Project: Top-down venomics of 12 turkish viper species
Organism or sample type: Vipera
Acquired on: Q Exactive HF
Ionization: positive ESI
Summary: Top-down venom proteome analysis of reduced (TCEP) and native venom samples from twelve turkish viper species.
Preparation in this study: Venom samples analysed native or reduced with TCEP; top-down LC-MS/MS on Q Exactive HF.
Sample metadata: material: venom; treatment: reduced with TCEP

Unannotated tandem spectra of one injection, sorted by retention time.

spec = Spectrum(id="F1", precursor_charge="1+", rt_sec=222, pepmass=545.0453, masses=[161.036,223.011,233.057,251.068,295.032,312.995,331.005,367.005,447.023,509.024], heights=[24,26,63,44,100,39,50,34,39,34])

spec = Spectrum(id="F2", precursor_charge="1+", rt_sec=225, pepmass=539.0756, masses=[216.994,235.004,251.068,289.015,290.018,303.329,307.025,308.029,330.041,467.054], heights=[14,24,1,100,7,1,85,5,5,1])

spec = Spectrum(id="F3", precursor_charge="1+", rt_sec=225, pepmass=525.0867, masses=[161.036,233.057,251.068,252.071,291.048,292.049,293.045,329.037,347.047,507.076], heights=[6,17,100,7,6,6,8,6,12,7])

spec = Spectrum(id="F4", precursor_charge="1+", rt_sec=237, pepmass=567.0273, masses=[129.102,244.993,316.967,317.014,334.977,388.988,436.964,464.996,492.990,521.022], heights=[7,7,31,100,42,10,9,11,18,9])

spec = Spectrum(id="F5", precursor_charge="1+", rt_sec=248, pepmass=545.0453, masses=[161.036,223.011,233.057,251.068,295.032,312.995,331.006,367.006,447.024,509.024], heights=[23,31,49,35,100,31,36,21,27,24])

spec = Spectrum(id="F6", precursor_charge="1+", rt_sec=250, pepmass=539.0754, masses=[216.994,218.823,218.827,218.828,235.004,289.015,290.018,307.025,308.029,330.041], heights=[16,3,2,2,28,100,9,83,8,5])

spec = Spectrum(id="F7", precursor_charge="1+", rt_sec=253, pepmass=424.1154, masses=[70.066,146.060,159.021,161.036,174.055,175.058,177.031,233.057,251.068,252.071], heights=[1,4,2,4,64,5,5,12,100,6])

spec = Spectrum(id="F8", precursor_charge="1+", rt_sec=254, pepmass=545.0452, masses=[161.036,223.011,233.057,251.068,295.032,312.995,331.006,367.006,447.024,509.024], heights=[24,28,56,41,100,33,45,21,25,30])

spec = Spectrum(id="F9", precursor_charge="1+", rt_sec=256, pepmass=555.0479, masses=[177.031,232.966,233.057,250.977,251.068,252.071,291.048,304.987,305.010,323.020], heights=[3,3,6,8,100,6,8,29,5,10])

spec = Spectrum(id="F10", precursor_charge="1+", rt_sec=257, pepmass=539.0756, masses=[136.076,216.994,235.004,265.030,289.015,290.018,303.330,307.025,308.029,330.041], heights=[3,15,25,8,100,6,5,86,6,5])

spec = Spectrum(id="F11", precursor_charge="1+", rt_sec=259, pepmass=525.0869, masses=[84.081,161.036,217.160,217.168,233.057,251.068,252.071,329.036,347.047,507.076], heights=[19,6,11,5,16,100,5,6,11,7])

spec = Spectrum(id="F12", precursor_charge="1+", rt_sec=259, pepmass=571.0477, masses=[216.994,217.085,235.004,289.015,290.018,307.025,338.997,361.009,379.019,553.010], heights=[21,6,35,100,6,84,13,7,6,12])

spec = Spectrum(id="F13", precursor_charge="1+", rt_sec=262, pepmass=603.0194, masses=[248.966,266.976,286.999,302.976,305.010,320.987,323.020,338.997,340.001,362.013], heights=[4,12,6,10,8,58,5,100,6,4])

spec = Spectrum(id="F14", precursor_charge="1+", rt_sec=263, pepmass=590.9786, masses=[174.998,247.019,249.052,265.029,310.979,326.957,328.990,344.967,380.967,398.978], heights=[30,35,11,100,11,11,21,47,30,37])

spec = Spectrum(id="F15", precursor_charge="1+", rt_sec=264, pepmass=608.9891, masses=[174.998,247.019,265.029,293.016,326.969,327.004,328.990,344.967,380.967,398.978], heights=[23,35,100,68,60,66,18,44,27,48])

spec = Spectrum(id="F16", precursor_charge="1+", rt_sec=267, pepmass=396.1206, masses=[84.081,119.026,146.060,159.021,161.036,177.031,233.057,251.068,252.071,396.120], heights=[2,4,17,2,3,5,9,57,4,100])

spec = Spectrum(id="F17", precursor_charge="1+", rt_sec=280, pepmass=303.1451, masses=[197.071,215.082,216.085,219.100,219.102,227.081,228.085,244.108,245.111,274.118], heights=[2,100,11,1,1,11,1,53,6,2])

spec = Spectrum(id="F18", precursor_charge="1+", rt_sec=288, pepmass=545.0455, masses=[223.011,233.057,251.068,294.985,295.032,312.995,331.006,367.006,447.024,509.024], heights=[26,33,21,15,100,21,26,19,20,19])

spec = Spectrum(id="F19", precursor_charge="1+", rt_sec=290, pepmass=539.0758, masses=[216.994,218.002,218.007,218.008,235.004,289.015,290.018,307.025,308.029,330.041], heights=[15,5,2,2,24,100,7,88,5,5])

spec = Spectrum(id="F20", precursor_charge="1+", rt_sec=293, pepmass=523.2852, masses=[213.123,216.959,219.027,251.068,291.048,379.056,395.227,420.258,466.264,523.285], heights=[4,3,4,15,21,4,7,14,18,100])

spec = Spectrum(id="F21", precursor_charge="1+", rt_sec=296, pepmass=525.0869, masses=[161.036,233.057,251.068,252.071,293.045,329.036,347.047,363.237,409.242,507.076], heights=[7,14,100,7,9,7,10,9,8,7])

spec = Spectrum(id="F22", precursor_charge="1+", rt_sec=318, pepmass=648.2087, masses=[110.072,241.075,303.329,318.120,336.130,346.114,364.125,439.139,467.134,648.208], heights=[100,9,6,6,29,6,53,14,21,18])

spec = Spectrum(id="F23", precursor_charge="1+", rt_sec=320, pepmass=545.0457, masses=[223.011,233.057,251.068,295.032,312.995,313.030,331.006,367.006,447.024,509.024], heights=[28,28,21,100,15,15,20,12,12,13])

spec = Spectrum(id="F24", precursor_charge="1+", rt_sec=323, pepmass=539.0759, masses=[86.097,216.994,217.098,217.106,235.004,289.015,290.018,307.025,308.029,330.041], heights=[12,13,8,4,26,100,6,85,5,7])

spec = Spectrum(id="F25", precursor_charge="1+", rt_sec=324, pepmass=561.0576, masses=[70.066,219.115,219.117,219.119,310.997,311.027,312.000,329.007,525.019,543.029], heights=[3,6,9,5,100,22,8,14,4,3])

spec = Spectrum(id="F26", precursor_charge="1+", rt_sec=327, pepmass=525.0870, masses=[161.036,233.057,251.068,252.071,292.049,293.045,329.036,347.047,435.055,507.076], heights=[5,14,100,8,7,7,6,12,5,7])

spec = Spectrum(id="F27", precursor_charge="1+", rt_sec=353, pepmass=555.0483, masses=[70.066,177.031,233.057,250.977,251.068,252.071,303.330,304.987,305.010,323.020], heights=[4,2,7,7,100,5,4,29,5,9])

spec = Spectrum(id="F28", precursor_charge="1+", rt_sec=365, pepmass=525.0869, masses=[217.025,217.027,217.034,217.035,217.036,233.057,251.068,303.330,347.047,507.076], heights=[9,21,9,14,10,16,100,9,11,9])

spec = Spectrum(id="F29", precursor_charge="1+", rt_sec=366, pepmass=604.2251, masses=[136.076,175.071,182.081,185.056,193.097,203.066,242.077,260.088,345.144,395.156], heights=[100,5,7,24,28,6,33,9,5,4])

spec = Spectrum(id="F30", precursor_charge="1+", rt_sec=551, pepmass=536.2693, masses=[318.179,346.174,364.184,389.216,417.211,435.221,436.225,474.269,518.259,536.269], heights=[8,8,11,19,11,65,8,35,9,100])

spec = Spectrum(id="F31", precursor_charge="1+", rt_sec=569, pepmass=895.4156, masses=[70.066,199.108,227.103,229.155,309.144,341.145,438.162,455.188,552.241,667.268], heights=[100,17,32,69,26,44,53,32,15,12])

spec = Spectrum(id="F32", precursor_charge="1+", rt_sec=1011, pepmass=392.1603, masses=[84.081,120.045,138.055,144.044,215.082,216.085,227.118,233.092,234.095,303.329], heights=[6,4,2,5,58,5,9,100,12,5])

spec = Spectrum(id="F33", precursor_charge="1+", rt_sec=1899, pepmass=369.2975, masses=[74.097,80.948,91.058,93.037,116.053,134.063,303.328,303.331,306.279,369.298], heights=[2,3,2,2,32,9,4,5,7,100])

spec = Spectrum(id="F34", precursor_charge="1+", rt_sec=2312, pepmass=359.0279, masses=[73.047,91.058,92.057,93.055,219.075,219.076,219.079,287.006,289.003,303.331], heights=[17,100,13,30,20,59,16,16,14,13])

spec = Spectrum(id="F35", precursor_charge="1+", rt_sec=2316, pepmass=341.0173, masses=[73.047,91.058,92.061,116.053,219.074,285.010,299.062,300.061,303.330,324.986], heights=[27,100,3,4,9,7,25,7,3,8])

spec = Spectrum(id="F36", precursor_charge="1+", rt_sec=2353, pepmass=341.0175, masses=[73.047,91.058,219.079,219.080,285.010,299.062,300.061,301.058,303.329,324.986], heights=[24,100,3,9,5,25,5,3,2,5])

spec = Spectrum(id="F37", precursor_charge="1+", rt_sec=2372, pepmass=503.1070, masses=[73.047,91.058,149.045,167.055,219.090,219.092,281.051,299.062,300.061,344.976], heights=[12,45,14,79,15,12,11,100,14,32])

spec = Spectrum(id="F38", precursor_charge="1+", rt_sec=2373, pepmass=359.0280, masses=[73.047,91.058,92.057,92.061,93.055,287.006,288.006,288.010,289.003,303.329], heights=[25,100,12,8,32,13,22,8,5,45])

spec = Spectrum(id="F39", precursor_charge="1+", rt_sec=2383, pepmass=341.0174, masses=[73.047,91.058,92.057,219.085,285.010,299.062,300.061,301.058,303.330,324.986], heights=[25,100,3,11,7,23,5,4,4,7])
